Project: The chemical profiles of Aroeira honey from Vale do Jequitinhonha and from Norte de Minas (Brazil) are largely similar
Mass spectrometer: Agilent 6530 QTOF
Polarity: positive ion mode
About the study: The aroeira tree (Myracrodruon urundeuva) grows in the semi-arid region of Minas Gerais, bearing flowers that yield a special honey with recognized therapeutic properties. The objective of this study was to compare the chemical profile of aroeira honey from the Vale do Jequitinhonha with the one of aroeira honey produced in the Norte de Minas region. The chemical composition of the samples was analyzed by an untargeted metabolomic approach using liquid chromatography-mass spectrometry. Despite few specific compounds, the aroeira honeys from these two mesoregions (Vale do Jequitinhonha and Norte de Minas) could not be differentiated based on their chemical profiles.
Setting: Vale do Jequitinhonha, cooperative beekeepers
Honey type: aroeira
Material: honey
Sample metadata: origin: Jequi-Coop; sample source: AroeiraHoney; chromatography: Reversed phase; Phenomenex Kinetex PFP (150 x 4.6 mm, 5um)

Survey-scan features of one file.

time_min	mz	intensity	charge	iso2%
1.29	223.096	9.5e2	-	-
1.30	329.175	1.0e3	-	-
1.31	179.071	2.2e3	-	-
1.31	273.185	1.8e3	1	-
1.32	244.942	1.6e3	-	-
1.32	250.087	1.6e3	-	-
1.32	133.066	1.3e3	-	-
1.32	121.097	1.1e3	-	-
1.32	141.001	9.4e2	-	-
1.33	161.060	3.6e3	1	-
1.33	279.160	2.7e3	-	-
1.34	112.956	2.0e3	-	-
1.35	295.266	1.0e3	-	-
1.36	111.044	1.9e3	-	-
1.36	115.040	1.0e3	-	-
1.36	152.057	9.4e2	-	-
1.39	110.009	1.5e3	-	-
1.39	263.239	1.2e3	-	-
1.39	353.306	1.1e3	-	-
1.39	126.967	1.1e3	-	-
1.40	127.073	1.1e3	-	-
1.42	110.071	1.8e3	-	-
1.42	236.150	1.4e3	-	-
1.43	353.301	1.3e3	-	-
1.44	109.944	2.6e3	-	-
1.44	122.965	2.0e3	-	-
1.44	125.926	1.3e3	-	-
1.45	121.029	4.1e3	-	-
1.45	122.096	3.6e3	-	-
1.45	140.957	2.4e3	-	-
1.45	109.102	1.1e3	-	-
1.45	163.040	1.1e3	-	-
1.45	213.185	1.1e3	-	-
1.45	113.060	1.0e3	-	-
1.46	382.149	1.5e3	-	-
1.46	255.270	1.0e3	-	-
1.46	221.117	9.7e2	-	-
1.47	241.945	1.9e3	-	-
1.47	329.172	1.8e3	-	-
1.47	223.100	9.6e2	-	-
1.48	118.086	2.3e3	-	-
1.48	106.972	1.3e3	-	-
1.48	271.205	1.2e3	-	-
1.48	271.260	1.1e3	-	-
1.49	198.931	1.1e3	-	-
1.52	109.029	2.7e3	-	-
1.53	152.055	1.1e3	-	-
1.54	114.067	1.1e3	-	-
1.54	422.327	9.6e2	-	-
1.54	124.965	9.5e2	-	-
1.55	124.961	9.7e2	-	-
1.56	203.053	3.2e3	-	-
1.57	193.930	1.6e3	-	-
1.57	198.931	1.4e3	-	-
1.58	125.928	1.1e3	-	-
1.58	142.907	1.0e3	-	-
1.59	122.096	4.0e3	-	-
1.59	109.944	2.3e3	-	-
1.59	315.158	1.9e3	-	-
1.59	353.304	1.3e3	-	-
1.59	121.099	1.2e3	-	-
1.59	259.198	9.5e2	-	-
1.60	297.239	2.0e3	1	-
1.60	273.185	1.8e3	-	-
1.60	273.221	1.3e3	-	-
1.60	325.273	1.1e3	-	-
1.61	109.101	1.3e3	-	-
1.61	161.097	1.1e3	-	-
1.61	102.944	1.0e3	-	-
1.61	441.803	1.0e3	-	-
1.63	137.964	1.2e3	-	-
1.65	420.322	9.5e2	-	-
1.65	112.970	1.1e3	-	-
1.70	133.065	1.6e3	-	-
1.70	110.975	1.2e3	-	-
1.70	142.947	1.1e3	-	-
1.71	234.150	1.7e3	-	-
1.71	382.148	1.2e3	-	-
1.72	441.806	1.0e3	-	-
1.73	240.943	2.4e3	-	-
1.73	166.959	2.0e3	-	-
1.73	244.942	1.7e3	-	-
1.76	104.009	1.6e3	-	-
1.76	138.964	3.8e3	-	-
1.78	241.944	1.9e3	-	-
1.80	198.933	1.5e3	-	-
1.80	134.942	1.2e3	-	-
1.80	110.978	9.8e2	-	-
1.81	441.801	1.2e3	-	-
1.81	120.908	1.0e3	-	-
1.82	232.133	3.3e3	1	-
1.82	109.943	2.0e3	-	-
1.82	125.928	1.7e3	-	-
1.83	122.096	3.4e3	-	-
1.83	134.893	1.8e3	-	-
1.83	124.040	1.5e3	-	-
1.84	105.034	1.4e3	-	-
1.84	382.145	9.9e2	-	-
1.84	261.045	9.9e2	-	-
1.85	250.088	1.2e3	-	-
1.86	161.095	1.1e3	-	-
1.87	445.793	1.1e3	-	-
1.88	271.207	1.1e3	-	-
1.88	161.981	9.5e2	-	-
1.89	110.010	1.3e3	-	-
1.89	285.222	1.2e3	-	-
1.90	123.054	9.4e2	-	-
1.92	193.931	1.3e3	-	-
1.92	216.941	1.3e3	-	-
1.92	141.003	1.5e3	-	-
1.92	122.947	1.0e3	-	-
1.93	174.991	1.2e3	-	-
1.93	441.805	1.0e3	-	-
1.94	198.929	1.4e3	-	-
1.95	218.935	9.8e2	-	-
1.96	234.147	1.3e3	-	-
1.97	207.033	1.1e3	-	-
1.97	109.944	2.1e3	-	-
1.97	125.927	1.4e3	-	-
1.98	122.097	3.6e3	-	-
1.98	122.967	2.5e3	-	-
1.98	924.014	1.5e3	-	-
1.98	255.268	1.2e3	-	-
1.98	579.290	1.0e3	-	-
1.98	227.237	1.0e3	-	-
1.98	341.268	9.6e2	-	-
1.98	123.116	9.5e2	-	-
1.98	317.114	9.4e2	-	-
1.99	315.159	2.0e3	-	-
1.99	113.061	1.1e3	-	-
1.99	114.066	1.0e3	-	-
1.99	273.220	9.4e2	-	-
2.00	353.305	9.6e2	-	-
2.01	297.239	2.3e3	-	-
2.01	179.070	1.9e3	-	-
2.02	271.206	1.0e3	-	-
2.03	329.173	2.0e3	-	-
2.03	234.150	1.4e3	-	-
2.04	313.179	1.2e3	-	-
2.04	154.974	1.2e3	-	-
2.05	141.958	1.2e3	-	-
2.05	126.968	1.0e3	-	-
2.06	116.931	1.5e3	-	-
2.06	382.150	1.2e3	-	-
2.07	168.952	1.1e3	-	-
2.08	161.979	2.9e3	1	-
2.08	109.029	2.3e3	-	-
2.08	112.971	4.2e3	-	-
2.08	146.960	3.7e3	-	-
2.08	129.003	2.0e3	-	-
2.08	104.942	1.8e3	-	-
2.08	174.966	1.7e3	-	-
2.08	204.886	1.7e3	-	-
2.08	122.951	1.6e3	-	-
2.08	121.955	1.4e3	-	-
2.08	129.021	1.4e3	-	-
2.08	192.935	1.3e3	-	-
2.08	130.943	1.3e3	-	-
2.08	162.905	1.2e3	-	-
2.08	155.018	9.6e2	-	-
2.08	114.973	9.5e2	-	-
2.09	173.935	4.0e3	-	-
2.09	101.977	3.7e3	-	-
2.09	143.055	2.9e3	-	-
2.09	249.046	1.9e3	-	-
2.09	190.909	1.8e3	-	-
2.09	128.025	1.6e3	-	-
2.09	200.937	1.5e3	-	-
2.09	113.009	1.4e3	-	-
2.09	114.968	1.3e3	-	-
2.09	194.928	1.3e3	-	-
2.09	441.298	1.2e3	-	-
2.09	176.963	1.2e3	-	-
2.09	236.932	1.2e3	-	-
2.09	118.967	1.1e3	-	-
2.09	154.970	1.1e3	-	-
2.09	145.053	9.4e2	-	-
2.10	214.915	2.6e3	-	-
2.10	393.298	2.6e3	-	-
2.10	188.912	2.5e3	-	-
2.10	234.936	2.4e3	-	-
2.10	188.927	2.0e3	-	-
2.10	180.901	2.0e3	-	-
2.10	213.961	1.7e3	-	-
2.10	179.903	1.4e3	-	-
2.10	176.930	1.0e3	-	-
2.11	143.969	2.7e3	-	-
2.11	172.874	2.5e3	-	-
2.11	181.902	2.4e3	-	-
2.11	122.096	2.4e3	-	-
2.11	168.896	1.3e3	-	-
2.11	347.135	1.3e3	-	-
2.11	102.975	1.2e3	-	-
2.11	146.933	1.1e3	-	-
2.11	148.952	1.0e3	-	-
2.11	224.906	1.0e3	-	-
2.11	167.894	9.8e2	-	-
2.11	103.974	9.6e2	-	-
2.12	100.956	2.4e3	-	-
2.12	154.907	1.0e3	-	-
2.13	122.053	1.7e3	-	-
2.13	250.085	1.6e3	-	-
2.13	110.974	1.3e3	-	-
2.13	103.943	1.0e3	-	-
2.14	138.963	2.8e3	-	-
2.14	218.931	1.1e3	-	-
2.14	371.320	1.0e3	-	-
2.16	112.956	1.7e3	-	-
2.16	152.981	1.5e3	-	-
2.16	111.045	1.3e3	-	-
2.16	419.315	1.3e3	-	-
2.17	118.087	2.1e3	-	-
2.17	114.066	1.0e3	-	-
2.18	193.930	1.8e3	-	-
2.18	274.141	1.7e3	-	-
2.18	127.037	1.1e3	-	-
2.19	134.893	1.4e3	-	-
2.19	234.149	1.2e3	-	-
2.19	179.070	1.1e3	-	-
2.19	353.302	1.1e3	-	-
2.19	158.003	1.0e3	-	-
2.20	122.097	2.1e3	-	-
2.21	297.242	1.6e3	1	-
2.21	315.160	1.1e3	-	-
2.22	345.147	1.5e3	-	-
2.22	579.364	1.1e3	-	-
2.23	196.876	1.3e3	-	-
2.23	369.276	1.3e3	-	-
2.23	331.135	1.2e3	-	-
2.23	399.185	1.0e3	-	-
2.24	264.845	4.1e3	-	-
2.24	258.900	1.7e3	-	-
2.24	272.978	1.4e3	-	-
2.24	320.869	1.3e3	-	-
2.24	326.818	1.2e3	-	-
2.24	338.840	9.8e2	-	-
2.24	280.820	4.2e3	-	-
2.24	212.851	3.8e3	-	-
2.24	292.846	3.6e3	-	-
2.24	336.845	3.4e3	-	-
2.24	124.923	2.7e3	-	-
2.24	266.842	2.5e3	-	-
2.24	190.911	2.0e3	-	-
2.24	208.884	1.9e3	-	-
2.24	526.757	1.8e3	-	-
2.24	426.822	1.3e3	-	-
2.25	116.891	1.0e3	-	-
2.26	441.190	1.2e3	-	-
2.26	565.347	1.1e3	1	-
2.27	409.272	4.2e3	1	-
2.27	457.272	2.0e3	1	-
2.28	202.069	2.5e3	-	-
2.28	394.044	1.3e3	-	-
2.28	400.170	1.2e3	1	-
2.29	246.097	2.3e3	-	-
2.30	356.086	3.8e3	-	-
2.30	288.109	3.5e3	-	-
2.30	340.113	3.2e3	-	-
2.30	114.055	1.4e3	-	-
2.30	188.092	4.3e3	-	-
2.30	220.109	3.4e3	1	-
2.30	122.096	2.5e3	-	-
2.30	264.101	2.0e3	-	-
2.30	168.077	1.7e3	-	-
2.30	266.125	1.7e3	-	-
2.30	189.160	1.4e3	-	-
2.30	175.118	1.3e3	-	-
2.31	224.113	4.0e3	-	-
2.31	272.125	2.3e3	-	-
2.31	236.110	2.2e3	-	-
2.31	138.964	2.1e3	-	-
2.31	294.118	1.7e3	-	-
2.31	114.058	1.3e3	-	-
2.31	106.973	1.1e3	-	-
2.31	133.927	1.0e3	-	-
2.31	193.931	1.0e3	-	-
2.31	100.957	1.0e3	-	-
2.31	128.070	9.7e2	-	-
2.32	118.920	3.4e3	-	-
2.32	131.930	2.4e3	-	-
2.32	312.130	2.1e3	-	-
2.32	152.903	2.0e3	-	-
2.32	254.113	1.9e3	-	-
2.32	386.166	1.8e3	-	-
2.32	272.121	1.5e3	-	-
2.32	134.894	1.2e3	-	-
2.33	338.147	1.9e3	-	-
2.33	462.173	1.7e3	-	-
2.33	170.085	1.6e3	-	-
2.33	279.159	1.3e3	-	-
2.33	542.147	1.2e3	-	-
2.33	141.960	9.5e2	-	-
2.33	112.087	9.4e2	-	-
2.34	136.931	4.2e3	-	-
2.34	152.071	1.7e3	-	-
2.34	120.954	1.7e3	-	-
2.34	122.060	1.3e3	-	-
2.34	152.979	1.1e3	-	-
2.34	255.268	9.8e2	-	-
2.35	128.951	2.3e3	-	-
2.35	100.932	1.4e3	-	-
2.35	122.969	1.3e3	-	-
2.35	112.955	1.3e3	-	-
2.35	125.032	1.2e3	-	-
2.35	329.173	1.1e3	-	-
2.35	118.086	2.5e3	-	-
2.35	113.964	1.9e3	-	-
2.35	140.956	1.7e3	-	-
2.35	390.190	1.3e3	-	-
2.35	104.009	1.2e3	-	-
2.35	250.126	1.2e3	-	-
2.35	273.187	9.7e2	-	-
2.36	280.994	2.6e3	-	-
2.36	169.007	1.9e3	-	-
2.36	249.046	1.7e3	-	-
2.36	351.214	1.2e3	-	-
2.37	247.129	4.1e3	1	-
2.37	413.267	3.9e3	-	-
2.37	301.016	2.3e3	-	-
2.37	124.086	1.5e3	-	-
2.37	244.941	1.5e3	-	-
2.38	316.995	2.6e3	-	-
2.38	254.995	2.6e3	-	-
2.38	229.119	2.5e3	-	-
2.38	130.993	2.2e3	-	-
2.38	360.176	2.1e3	-	-
2.38	302.134	2.0e3	-	-
2.38	391.284	1.8e3	-	-
2.38	388.122	1.5e3	-	-
2.38	398.164	1.4e3	-	-
2.38	314.135	1.4e3	-	-
2.38	144.980	1.1e3	-	-
2.38	180.977	1.0e3	-	-
2.39	497.059	3.8e3	-	-
2.39	437.056	3.5e3	-	-
2.39	508.164	3.5e3	-	-
2.39	272.965	3.5e3	-	-
2.39	348.128	2.9e3	-	-
2.39	174.076	2.6e3	-	-
2.39	279.040	2.3e3	-	-
2.39	252.137	2.2e3	-	-
2.39	140.984	2.2e3	-	-
2.39	449.004	2.1e3	-	-
2.39	241.945	1.8e3	-	-
2.39	338.144	1.7e3	-	-
2.39	274.091	1.7e3	-	-
2.39	189.016	1.6e3	-	-
2.39	172.975	1.5e3	-	-
2.39	239.018	1.3e3	-	-
2.39	218.102	1.3e3	-	-
2.39	412.183	1.3e3	-	-
2.39	207.029	1.2e3	-	-
2.39	427.192	1.1e3	-	-
2.39	399.085	9.6e2	-	-
2.40	325.071	3.7e3	-	-
2.40	219.047	3.6e3	-	-
2.40	159.024	3.2e3	-	-
2.40	337.173	3.1e3	-	-
2.40	290.124	3.0e3	-	-
2.40	126.948	2.9e3	-	-
2.40	229.029	2.8e3	-	-
2.40	176.968	2.7e3	-	-
2.40	155.022	2.6e3	-	-
2.40	259.039	2.5e3	-	-
2.40	260.113	2.5e3	-	-
2.40	363.176	2.4e3	-	-
2.40	462.169	2.2e3	-	-
2.40	110.013	2.2e3	-	-
2.40	147.076	2.1e3	-	-
2.40	185.027	1.9e3	-	-
2.40	277.051	1.9e3	-	-
2.40	202.106	1.7e3	-	-
2.40	307.009	1.5e3	-	-
2.40	126.969	1.4e3	-	-
2.40	368.156	1.4e3	-	-
2.40	488.198	1.3e3	-	-
2.40	171.024	1.1e3	-	-
2.41	263.072	3.7e3	-	-
2.41	220.082	3.3e3	-	-
2.41	265.087	2.5e3	-	-
2.41	198.969	2.3e3	-	-
2.41	405.050	2.2e3	-	-
2.41	268.103	2.2e3	-	-
2.41	290.081	2.1e3	-	-
2.41	495.019	1.9e3	-	-
2.41	202.070	1.7e3	-	-
2.41	440.175	1.5e3	-	-
2.41	126.023	1.5e3	-	-
2.41	222.097	1.5e3	-	-
2.41	118.051	1.4e3	-	-
2.41	470.187	1.3e3	-	-
2.41	112.040	1.2e3	-	-
2.41	111.073	1.2e3	-	-
2.41	106.050	1.2e3	-	-
2.41	102.969	1.1e3	-	-
2.41	426.157	9.9e2	-	-
2.41	337.022	3.9e3	-	-
2.41	414.161	2.9e3	-	-
2.41	183.050	2.7e3	-	-
2.41	245.055	2.7e3	-	-
